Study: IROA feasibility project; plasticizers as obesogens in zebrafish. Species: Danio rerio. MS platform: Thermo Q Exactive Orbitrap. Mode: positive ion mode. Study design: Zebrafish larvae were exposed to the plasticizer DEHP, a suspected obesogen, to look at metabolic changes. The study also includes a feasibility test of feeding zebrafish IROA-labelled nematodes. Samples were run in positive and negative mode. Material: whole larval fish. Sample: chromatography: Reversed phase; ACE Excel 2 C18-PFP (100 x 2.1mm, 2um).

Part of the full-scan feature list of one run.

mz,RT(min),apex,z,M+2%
308.221,14.20,4.6e5,1,3
235.169,14.21,2.1e6,1,1
219.174,14.30,8.0e5,1,1
277.179,14.53,6.5e5,1,3
163.075,14.60,6.0e5,1,-
365.135,14.60,3.9e5,1,-
313.144,14.72,7.9e5,1,3
149.023,14.72,2.2e6,1,1
301.141,14.72,1.1e6,1,2
279.158,14.73,4.2e6,1,2
205.086,14.73,1.3e6,1,1
438.379,14.78,3.9e5,1,-
445.120,14.82,7.8e5,1,27
463.129,14.82,6.6e5,1,28
485.110,14.82,5.0e5,1,26
480.157,14.82,4.0e5,1,28
394.352,14.87,6.0e5,1,3
782.568,14.87,6.0e5,-,-
350.325,14.95,5.1e5,1,4
782.564,15.23,5.9e5,-,-
407.278,15.26,3.8e5,1,5
330.335,15.47,7.2e5,1,-
554.174,15.67,1.1e6,1,35
371.100,15.67,8.8e5,1,20
782.573,15.71,4.3e5,-,-
242.283,15.76,1.0e8,1,1
782.573,15.78,4.6e5,-,-
782.573,15.82,4.6e5,-,-
315.251,16.03,8.4e5,1,3
331.283,16.08,4.6e5,-,-
434.230,16.17,1.6e7,1,5
391.284,16.62,5.2e6,1,4
413.264,16.64,1.3e6,1,4
149.023,16.64,1.0e6,1,-
628.194,16.69,7.1e5,1,42
140.068,16.89,9.4e5,-,-
101.071,16.97,5.0e6,1,-
247.166,16.97,1.1e6,1,-
759.567,16.97,9.9e5,-,-
338.342,16.97,7.0e5,1,3
